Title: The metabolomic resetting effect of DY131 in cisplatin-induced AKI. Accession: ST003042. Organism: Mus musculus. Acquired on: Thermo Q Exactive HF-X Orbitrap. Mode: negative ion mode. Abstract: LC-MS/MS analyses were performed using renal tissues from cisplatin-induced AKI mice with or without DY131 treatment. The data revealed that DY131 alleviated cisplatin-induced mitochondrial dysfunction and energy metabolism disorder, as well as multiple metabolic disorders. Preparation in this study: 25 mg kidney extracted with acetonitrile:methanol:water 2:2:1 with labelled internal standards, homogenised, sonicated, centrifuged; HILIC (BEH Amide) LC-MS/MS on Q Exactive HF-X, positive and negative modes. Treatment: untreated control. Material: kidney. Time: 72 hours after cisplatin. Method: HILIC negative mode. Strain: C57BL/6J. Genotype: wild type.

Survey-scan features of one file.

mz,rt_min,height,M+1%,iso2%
300.049,7.78,5.2e5,9,-
347.039,7.79,3.0e6,12,-
356.098,7.79,1.6e6,17,-
212.979,7.79,1.1e6,-,-
155.001,7.79,5.7e5,-,-
136.963,7.81,8.7e5,-,-
291.963,7.81,5.2e5,-,-
445.053,7.81,4.7e5,-,-
565.047,7.82,8.7e5,18,-
231.027,7.86,5.0e5,-,-
173.008,7.86,4.0e5,-,-
85.028,7.86,3.5e5,-,-
129.018,7.87,9.6e5,-,-
175.024,7.90,2.1e6,7,-
157.013,7.90,4.0e5,-,-
96.968,7.94,1.6e7,-,-
194.945,7.94,1.9e6,-,-
176.935,7.94,9.1e5,-,-
239.981,7.94,7.0e5,-,-
167.996,7.94,4.9e5,-,-
629.136,7.95,3.5e5,-,-
145.013,7.95,3.2e5,-,-
136.963,7.97,1.7e6,-,-
276.951,7.97,9.5e5,-,-
174.946,7.97,2.8e5,-,-
322.044,7.98,3.8e5,-,-
178.026,7.98,3.4e5,-,-
426.022,8.00,6.8e5,10,-
166.974,8.03,8.0e5,-,-
242.990,8.03,3.8e5,-,-
184.984,8.05,4.4e5,-,-
140.011,8.06,7.5e6,-,-
78.958,8.06,3.6e6,-,-
117.018,8.06,1.2e6,-,-
237.988,8.06,3.6e5,-,-
362.051,8.06,3.2e5,-,-
325.082,8.06,2.9e5,-,-
161.008,8.06,2.8e5,-,-
154.974,8.08,9.5e6,2,-
310.956,8.08,3.0e6,5,-
211.000,8.11,4.2e5,-,-
252.942,8.12,8.2e5,-,-
242.079,8.28,1.7e6,6,1
168.042,8.29,1.1e6,6,-
579.027,8.34,6.7e5,16,-
292.947,8.37,2.4e6,5,-
136.963,8.37,1.8e6,-,-
387.117,8.39,3.6e5,16,-
273.001,8.40,8.2e5,7,-
234.941,8.48,5.9e5,-,-
241.059,8.53,1.6e6,-,-
174.987,8.67,4.9e5,-,-
173.103,8.81,4.1e5,-,-
145.097,8.96,5.7e5,-,-
174.946,9.24,5.4e5,-,-
191.019,9.75,1.1e6,7,-
194.905,9.91,8.3e5,-,-
172.957,10.04,5.4e5,-,-
208.934,10.14,3.0e5,-,-
146.965,11.01,4.9e5,-,-
